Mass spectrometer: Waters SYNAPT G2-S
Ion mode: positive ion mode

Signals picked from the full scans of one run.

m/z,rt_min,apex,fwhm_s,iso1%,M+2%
935.785,12.87,4.3e2,13,-,-
919.831,12.87,3.9e2,61,-,-
203.103,12.87,3.9e2,22,-,-
139.097,12.87,3.5e2,23,-,-
933.706,12.87,3.3e2,13,-,-
987.750,12.87,3.1e2,17,-,-
845.722,12.87,2.8e2,19,-,-
758.628,12.87,2.7e2,21,-,-
912.731,12.90,1.0e3,50,-,-
938.731,12.90,6.8e2,21,-,-
926.684,12.90,5.1e2,52,-,-
270.100,12.90,5.0e2,29,-,-
913.714,12.90,4.7e2,78,-,-
986.723,12.90,3.5e2,23,-,-
941.680,12.90,2.4e2,9,-,-
591.496,12.94,1.3e3,23,38,-
948.798,12.94,8.8e2,11,-,-
397.266,12.94,3.0e2,19,-,-
963.751,12.94,2.6e2,23,-,-
939.734,12.97,1.0e3,15,-,-
834.753,12.97,9.5e2,16,-,-
937.580,12.97,8.7e2,9,-,-
340.290,12.97,3.7e2,36,-,-
164.117,12.97,3.4e2,45,-,-
220.154,12.97,3.1e2,11,-,-
162.101,13.01,4.1e2,19,-,-
1017.702,13.01,3.0e2,19,-,-
243.209,13.05,1.2e3,19,-,-
135.116,13.05,1.1e3,14,-,-
405.263,13.05,9.0e2,10,-,-
317.245,13.05,8.4e2,14,-,-
133.100,13.05,6.0e2,19,-,-
81.070,13.05,5.8e2,10,-,-
755.610,13.05,4.5e2,50,-,-
141.982,13.05,3.2e2,25,-,-
615.528,13.05,3.1e2,39,-,-
531.399,13.11,7.2e2,19,-,-
491.369,13.11,7.0e2,21,-,-
505.384,13.11,4.5e2,29,-,-
181.107,13.11,2.9e2,35,-,-
870.739,13.14,7.6e2,25,-,-
179.091,13.14,3.3e2,23,-,-
940.778,13.18,8.4e2,31,-,-
869.748,13.18,6.6e2,34,-,-
931.774,13.18,3.8e2,19,-,-
229.117,13.18,3.0e2,23,-,-
231.133,13.21,4.6e2,30,-,-
326.214,13.21,3.9e2,11,-,-
937.746,13.25,1.1e3,20,-,-
897.775,13.25,7.4e2,22,-,-
912.788,13.25,5.5e2,30,-,-
855.792,13.29,7.6e2,16,-,-
493.381,13.29,6.2e2,16,-,-
954.773,13.29,5.6e2,19,-,-
915.732,13.29,4.2e2,32,-,-
715.582,13.29,2.6e2,35,-,-
909.687,13.32,1.2e3,21,82,-
985.704,13.32,9.9e2,27,-,-
505.315,13.32,6.8e2,17,-,-
957.776,13.32,5.6e2,27,-,-
509.451,13.32,5.3e2,27,-,-
938.715,13.32,5.1e2,9,-,-
805.554,13.32,4.9e2,14,-,-
981.776,13.32,4.5e2,21,-,-
809.737,13.32,3.9e2,27,-,-
111.079,13.32,3.6e2,23,-,-
923.763,13.36,1.1e3,37,-,-
904.802,13.36,7.1e2,17,-,-
319.261,13.36,7.0e2,32,-,-
913.745,13.36,6.6e2,23,-,-
839.699,13.36,6.4e2,21,-,-
804.545,13.36,5.9e2,23,-,-
869.728,13.36,5.4e2,44,-,-
876.710,13.36,5.3e2,32,-,-
1001.716,13.36,4.7e2,21,-,-
543.475,13.36,4.4e2,17,-,-
886.713,13.36,4.1e2,17,-,-
840.285,13.36,3.8e2,25,-,-
744.614,13.36,3.5e2,23,-,-
1009.706,13.36,3.0e2,17,-,-
872.717,13.39,1.3e3,17,49,27
901.684,13.39,1.2e3,30,52,-
914.771,13.39,1.2e3,21,-,-
865.715,13.39,1.1e3,17,61,-
918.699,13.39,9.6e2,27,-,-
602.549,13.39,8.9e2,21,-,-
909.782,13.39,7.0e2,17,-,-
757.627,13.39,6.1e2,27,-,-
961.692,13.39,5.1e2,27,69,-
861.745,13.39,5.1e2,20,-,-
771.642,13.39,4.9e2,53,-,-
900.858,13.39,4.5e2,23,-,-
918.736,13.39,4.3e2,23,-,-
562.486,13.39,4.2e2,111,-,-
855.809,13.39,4.1e2,17,-,-
845.713,13.39,4.1e2,12,-,-
942.755,13.39,3.7e2,17,-,-
979.752,13.39,3.3e2,23,-,-
605.364,13.39,3.2e2,21,-,-
592.499,13.39,2.9e2,30,-,-
573.510,13.39,2.8e2,21,-,-
563.498,13.43,1.2e3,25,-,-
917.690,13.43,1.0e3,19,46,-
964.776,13.43,1.0e3,33,91,73
921.774,13.43,7.6e2,25,-,-
600.536,13.43,7.3e2,25,-,-
888.761,13.43,7.1e2,37,-,-
934.785,13.43,7.0e2,40,-,-
889.763,13.43,7.0e2,25,52,-
128.143,13.43,6.7e2,12,-,-
902.736,13.43,6.1e2,34,-,-
881.822,13.43,6.0e2,23,68,-
873.844,13.43,6.0e2,25,-,-
921.789,13.43,5.0e2,23,-,-
916.785,13.43,4.4e2,80,-,-
974.805,13.43,4.2e2,25,91,-
870.719,13.43,4.1e2,19,-,-
457.287,13.43,3.9e2,71,-,-
287.079,13.43,3.1e2,30,-,-
604.520,13.47,8.4e2,19,-,-
959.687,13.47,8.0e2,71,-,-
892.736,13.47,8.0e2,21,-,-
830.725,13.47,8.0e2,36,-,-
939.731,13.47,7.3e2,27,-,-
808.734,13.47,7.3e2,35,-,-
887.764,13.47,6.9e2,21,-,-
829.660,13.47,6.5e2,32,-,-
995.739,13.47,6.0e2,19,-,-
925.715,13.47,5.8e2,14,-,-
986.709,13.47,5.7e2,46,93,-
747.430,13.47,4.0e2,25,-,-
917.739,13.47,3.9e2,12,-,-
963.731,13.47,3.8e2,21,-,-
984.694,13.47,3.8e2,25,-,-
932.708,13.47,3.2e2,21,-,-
928.725,13.53,6.7e2,32,-,-
970.705,13.53,6.3e2,19,-,-
951.712,13.53,5.9e2,23,-,-
919.662,13.53,5.8e2,32,60,-
892.685,13.53,5.5e2,25,-,-
939.714,13.53,4.8e2,25,-,-
945.768,13.53,4.7e2,10,-,-
856.675,13.53,4.4e2,38,-,-
797.657,13.53,4.4e2,75,-,-
575.096,13.53,4.4e2,14,-,-
659.517,13.53,3.9e2,23,-,-
913.791,13.53,3.7e2,34,-,-
903.685,13.56,9.0e2,27,58,-
901.719,13.56,8.2e2,30,-,-
862.760,13.56,4.6e2,12,-,-
590.518,13.56,4.5e2,30,-,-
825.688,13.60,1.2e3,23,53,-
954.755,13.60,9.7e2,34,-,-
904.814,13.60,6.4e2,14,-,-
903.857,13.60,5.4e2,25,-,-
441.294,13.60,5.4e2,21,-,-
883.681,13.60,4.7e2,25,-,-
916.739,13.60,4.1e2,25,-,-
340.289,13.60,3.1e2,27,-,-
865.721,13.63,1.2e3,14,-,-
902.724,13.63,9.6e2,34,-,-
138.102,13.63,9.3e2,32,-,-
839.706,13.63,8.2e2,21,-,-
967.697,13.63,4.5e2,21,-,-
859.751,13.63,3.8e2,16,-,-
628.533,13.71,1.1e3,25,-,-
900.718,13.71,9.3e2,19,-,-
78.999,13.71,8.8e2,12,-,-
145.953,13.71,6.4e2,8,-,-
629.549,13.71,3.4e2,21,-,-
249.859,13.74,1.2e3,6,-,-
121.966,13.74,1.1e3,8,-,-
756.547,13.74,1.1e3,23,-,-
954.664,13.74,6.8e2,10,-,-
217.103,13.74,5.7e2,32,-,-
243.883,13.74,5.3e2,10,-,-
940.723,13.74,4.5e2,22,-,-
99.934,13.78,7.4e2,6,-,-
137.963,13.81,1.2e3,24,-,-
144.981,13.81,8.0e2,15,-,-
156.889,13.81,4.4e2,12,-,-
901.803,13.81,4.0e2,11,-,-
113.940,13.81,2.8e2,11,-,-
335.164,13.84,1.2e3,7,34,-
248.861,13.84,7.2e2,16,-,-
109.968,13.84,5.2e2,16,-,-
154.989,13.84,3.6e2,16,-,-
71.940,13.87,9.4e2,46,-,-
163.989,13.87,4.8e2,9,-,-
192.940,13.87,3.3e2,34,-,-
302.819,13.87,3.1e2,12,-,-
220.865,13.87,2.7e2,13,-,-
215.124,13.87,2.6e2,26,-,-
261.867,13.87,2.5e2,9,-,-
376.819,13.87,2.5e2,7,-,-
208.911,13.87,2.4e2,16,-,-
173.970,13.87,2.1e2,15,-,-
347.815,13.90,6.9e2,16,-,-
362.790,13.90,4.5e2,12,-,-
260.889,13.90,4.4e2,11,-,-
146.979,13.90,4.1e2,16,-,-
70.941,13.90,3.8e2,20,-,-
258.861,13.90,3.8e2,20,-,-
287.886,13.90,3.5e2,9,-,-
202.871,13.92,9.5e2,10,-,-
115.978,13.92,8.9e2,14,-,-
105.953,13.92,6.7e2,16,-,-
185.891,13.92,5.7e2,18,-,-
95.952,13.92,5.5e2,14,-,-
201.863,13.92,4.9e2,16,-,-
156.041,13.92,4.2e2,20,-,-
361.791,13.92,4.2e2,13,-,-
157.896,13.92,3.1e2,20,-,-
323.829,13.92,3.0e2,23,-,-
67.934,13.92,2.6e2,12,-,-
221.854,13.92,1.2e2,9,-,-
318.789,13.96,1.3e3,17,16,23
111.968,13.96,1.2e3,22,-,-
263.862,13.96,1.0e3,10,-,-
247.891,13.96,8.0e2,24,-,-
392.812,13.96,7.3e2,14,-,-
230.866,13.96,6.6e2,15,-,-
139.962,13.96,6.4e2,18,-,-
186.898,13.96,6.1e2,14,-,-
142.959,13.96,4.7e2,21,-,-
330.792,13.96,4.7e2,10,-,-
213.865,13.96,3.4e2,12,-,-
171.873,13.96,3.2e2,15,-,-
365.787,13.96,2.5e2,12,-,-
452.720,13.96,2.5e2,8,-,-
334.784,13.98,9.7e2,10,21,-
100.931,13.98,7.6e2,14,-,-
95.973,13.98,7.0e2,16,-,-
480.713,13.98,6.4e2,11,-,-
215.863,13.98,6.2e2,13,-,-
247.860,13.98,6.1e2,11,-,-
214.892,13.98,5.7e2,25,-,-
140.068,13.98,5.6e2,12,-,-
223.869,13.98,5.6e2,10,-,-
260.860,13.98,4.9e2,26,-,-
279.859,13.98,4.6e2,6,-,-
184.861,13.98,4.4e2,12,-,-
277.857,13.98,3.7e2,5,-,-
126.971,13.98,3.6e2,20,-,-
229.857,13.98,3.5e2,13,-,-
316.795,13.98,3.4e2,14,-,-
336.860,13.98,3.0e2,19,-,-
294.858,13.98,2.8e2,15,-,-
170.865,13.98,2.3e2,12,-,-
159.968,13.98,2.1e2,11,-,-
129.879,13.98,2.1e2,19,-,-
335.856,13.98,1.9e2,16,-,-
109.961,13.98,1.8e2,15,-,-
568.633,13.98,1.8e2,11,-,-
140.961,14.00,1.1e3,14,-,-
253.834,14.00,9.6e2,14,-,-
307.858,14.00,8.9e2,35,-,-
236.831,14.00,8.5e2,8,-,-
256.888,14.00,8.0e2,12,-,-
295.833,14.00,7.3e2,12,-,-
90.903,14.00,6.8e2,10,-,-
255.829,14.00,5.0e2,15,-,-
104.008,14.00,4.4e2,21,-,-
301.887,14.00,4.2e2,4,-,-
238.828,14.00,3.6e2,7,-,-
206.914,14.00,3.5e2,16,-,-
202.893,14.00,3.2e2,23,-,-
219.858,14.00,3.2e2,16,-,-
451.711,14.00,3.1e2,17,-,-
174.876,14.00,2.9e2,26,-,-
451.785,14.00,2.8e2,17,-,-
92.900,14.00,2.8e2,8,-,-
127.456,14.00,2.6e2,18,-,-
259.868,14.00,2.4e2,14,-,-
144.866,14.00,2.1e2,5,-,-
188.905,14.00,1.3e2,11,-,-
94.965,14.02,7.1e2,29,-,-
412.760,14.02,6.8e2,10,-,-
248.857,14.02,6.0e2,8,-,-
320.869,14.02,4.8e2,10,-,-
104.957,14.02,4.5e2,12,-,-
168.889,14.02,3.6e2,16,-,-
232.864,14.02,3.4e2,25,-,-
513.812,14.02,3.2e2,7,-,-
138.959,14.02,2.8e2,22,-,-
273.893,14.02,2.6e2,28,-,-
73.937,14.02,2.5e2,19,-,-
90.940,14.02,2.4e2,14,-,-
93.451,14.02,2.2e2,12,-,-
400.756,14.02,1.8e2,17,-,-
84.937,14.02,1.8e2,15,-,-
216.861,14.04,9.2e2,16,-,-
379.782,14.04,8.8e2,7,-,-
158.947,14.04,8.4e2,6,-,-
279.845,14.04,7.9e2,6,-,-
411.755,14.04,7.1e2,11,-,-
160.948,14.04,5.6e2,8,-,-
320.873,14.04,5.3e2,7,-,-
142.976,14.04,5.3e2,11,-,-
467.809,14.04,4.9e2,11,-,-
114.971,14.04,4.8e2,17,-,-
229.881,14.04,4.7e2,10,-,-
87.944,14.04,4.7e2,30,-,-
135.992,14.04,4.4e2,15,-,-
128.950,14.04,4.4e2,7,-,-
351.787,14.04,3.4e2,8,-,-
116.950,14.04,3.3e2,9,-,-
496.710,14.04,3.2e2,11,-,-
270.885,14.04,3.1e2,22,-,-
332.789,14.04,2.9e2,10,-,-
55.934,14.04,2.8e2,20,-,-
104.958,14.04,2.6e2,17,-,-
214.897,14.04,2.5e2,11,-,-
248.928,14.04,2.1e2,6,-,-
301.071,14.04,2.0e2,26,-,-
225.887,14.04,2.0e2,15,-,-
325.816,14.04,1.7e2,13,-,-
369.759,14.04,1.6e2,11,-,-
208.942,14.06,9.6e2,43,-,-
101.949,14.06,9.1e2,7,-,-
370.832,14.06,7.6e2,7,-,-
124.955,14.06,7.1e2,9,-,-
257.887,14.06,6.9e2,31,-,-
330.812,14.06,6.7e2,8,-,-
434.709,14.06,5.8e2,6,-,-
197.892,14.06,5.7e2,9,-,-
291.861,14.06,5.2e2,10,-,-
114.955,14.06,5.0e2,14,-,-
219.896,14.06,4.7e2,33,-,-
317.782,14.06,4.6e2,13,-,-
189.863,14.06,4.6e2,25,-,-
346.786,14.06,2.7e2,7,-,-
384.734,14.06,2.1e2,6,-,-
327.810,14.06,1.8e2,21,-,-
240.885,14.08,1.0e3,12,-,-
71.929,14.08,9.9e2,21,-,-
212.879,14.08,9.9e2,9,-,-
214.887,14.08,9.1e2,6,-,-
329.806,14.08,8.6e2,7,-,-
110.960,14.08,8.2e2,21,-,-
239.887,14.08,7.3e2,6,-,-
243.882,14.08,7.2e2,13,-,-
200.856,14.08,7.0e2,11,-,-
358.809,14.08,6.6e2,6,-,-
211.892,14.08,6.6e2,6,-,-
479.705,14.08,4.8e2,14,-,-
273.852,14.08,4.0e2,8,-,-
218.857,14.08,3.7e2,8,-,-
313.813,14.08,3.7e2,9,-,-
301.810,14.08,3.4e2,8,-,-
418.733,14.08,3.2e2,11,-,-
302.816,14.08,3.1e2,26,-,-
175.931,14.08,3.1e2,5,-,-
245.853,14.08,2.9e2,13,-,-
154.965,14.08,2.6e2,9,-,-
136.461,14.08,2.4e2,9,-,-
348.783,14.08,2.3e2,9,-,-
347.788,14.08,2.1e2,6,-,-
246.932,14.08,2.1e2,11,-,-
68.942,14.08,1.5e2,6,-,-
393.812,14.08,1.4e2,11,-,-
145.928,14.10,9.0e2,31,-,-
348.884,14.10,4.5e2,15,-,-
253.906,14.10,3.4e2,21,-,-
101.939,14.10,2.7e2,25,-,-
361.775,14.10,1.6e2,10,-,-
882.753,14.10,1.1e2,8,-,-
128.970,14.12,5.7e2,18,-,-
215.888,14.12,3.8e2,22,-,-
148.931,14.12,2.5e2,13,-,-
280.866,14.12,2.4e2,12,-,-
371.834,14.12,2.0e2,7,-,-
238.893,14.12,1.8e2,13,-,-
313.903,14.12,1.2e2,8,-,-
191.938,14.14,9.9e2,23,-,-
293.852,14.14,6.3e2,17,-,-
313.801,14.14,2.2e2,14,-,-
265.857,14.14,2.1e2,8,-,-
308.861,14.14,1.7e2,11,-,-
303.881,14.16,7.5e2,20,-,-
407.787,14.16,4.7e2,32,-,-
150.913,14.16,4.4e2,20,-,-
223.906,14.16,3.9e2,30,-,-
237.862,14.16,3.6e2,12,-,-
295.850,14.16,3.0e2,14,-,-
156.966,14.16,2.8e2,24,-,-
398.755,14.16,2.6e2,20,-,-
346.790,14.16,1.8e2,19,-,-
315.796,14.16,1.5e2,13,-,-
296.838,14.16,1.5e2,13,-,-
133.926,14.18,7.7e2,24,-,-
102.012,14.18,6.2e2,23,-,-
229.890,14.18,3.3e2,11,-,-
171.418,14.18,3.0e2,16,-,-
116.926,14.18,2.4e2,27,-,-
276.887,14.18,2.1e2,15,-,-
132.929,14.18,2.0e2,14,-,-
130.932,14.20,5.9e2,10,-,-
225.910,14.20,2.7e2,14,-,-
395.759,14.20,2.7e2,24,-,-
